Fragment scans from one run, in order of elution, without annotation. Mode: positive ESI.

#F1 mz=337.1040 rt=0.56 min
strong (>30%): 337.1042
medium (5-30%): 156.0750
weak (<5%): 181.1021 162.9856 325.9069 140.0685 195.1178 111.0774 229.0563 207.0764 212.0435 250.9454 311.1641 317.1100 84.0807 183.0404 219.1404 222.0813 250.1076 163.0159 244.3066 161.1801

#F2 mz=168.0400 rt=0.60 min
strong (>30%): 84.9614 143.9980
medium (5-30%): 151.0147 123.0824 162.0181 86.9658 150.0647 161.0159 85.9645 120.9859 152.0151 126.9740 102.9590 168.0412 121.0752 125.9866 161.9951

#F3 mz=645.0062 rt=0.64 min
strong (>30%): 145.9906 390.0066 588.8109 266.9192 539.0750 393.8630 414.9494 549.1653 636.9479 337.1831 337.9842 416.9192 480.5320 556.1697 250.9641 332.0442 503.1079 507.8691 246.1429 296.0984 561.8933 604.0364

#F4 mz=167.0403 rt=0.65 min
strong (>30%): 84.9603
medium (5-30%): 120.0787 143.9952 102.9702 162.0057 125.9876 151.0114 121.0893 150.0417
weak (<5%): 127.0386 149.0919 109.0246 138.9914 105.0339 128.0721 142.9655 126.1637 126.0294

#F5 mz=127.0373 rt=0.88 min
strong (>30%): 127.0391
medium (5-30%): 84.9600 83.0587
weak (<5%): 93.9999 81.0358 108.0475 82.0468 82.0660

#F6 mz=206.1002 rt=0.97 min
strong (>30%): 188.0708 146.0600
medium (5-30%): 189.0712 142.0645 159.0897 118.0673 170.0580 143.0742 117.0548 142.9043
weak (<5%): 132.0825 200.1175 186.0237 130.1024 84.0422 160.0790 101.0624 138.0642 166.1028 125.9868 174.9848 145.0858

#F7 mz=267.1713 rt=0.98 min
strong (>30%): 267.1736 250.1458
medium (5-30%): 137.0619 251.1480 211.0128 246.0280 203.1532 147.0416 248.0552 180.0712 241.0106 260.0359 175.1081 222.0383 175.0819 245.0336 170.0952 235.0100
weak (<5%): 244.9624 253.9814 242.0117 260.9530

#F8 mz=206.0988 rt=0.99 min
strong (>30%): 188.0701 146.0598
medium (5-30%): 189.0739 118.0667 144.0765 132.0815 159.0919 190.0754
weak (<5%): 143.0711

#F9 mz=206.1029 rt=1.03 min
strong (>30%): 188.0713 146.0605
medium (5-30%): 189.0748 132.0788 118.0678 159.0936 147.0602 144.0813 115.0564 105.0341 133.0868 184.9682
weak (<5%): 165.0418 172.0432 110.0217 117.0665 143.9789 194.9841 116.0031 160.0910 186.0811

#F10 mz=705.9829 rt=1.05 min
strong (>30%): 644.0122 645.0193
medium (5-30%): 620.9608 582.0115 538.4361 575.0398 289.9949 234.9200 622.0523 432.8792 595.8493 479.3646 704.3995 268.9214 359.7713 395.4316 536.4302 558.1629 579.9602 339.0940 475.9743 491.5111

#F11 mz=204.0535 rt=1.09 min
strong (>30%): 188.0682
medium (5-30%): 146.0568 164.9779 184.9646 118.0638 171.0338 173.0279 184.1763 147.0827 150.1360 171.0074 187.9973 156.0432 147.0414 88.0420 126.0538 182.0582 99.0442 176.0093 133.9892 170.0586 159.0856

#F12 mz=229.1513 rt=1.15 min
strong (>30%): 116.0713 86.0983
medium (5-30%): 181.9543 183.1026 169.9822 187.9849 116.0470 211.0003 185.1122 201.0165 102.9716 141.9607 185.1693 187.0374 115.0525 124.0310 167.1128 163.0315 131.0495 223.0524 135.9462

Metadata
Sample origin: Homo sapiens
Acquired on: impact
Extract: ethanol-water (9:1)
Material: feces
Method: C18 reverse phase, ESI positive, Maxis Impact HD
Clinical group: healthy
Time: day 2
Data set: Malawi Legume Study
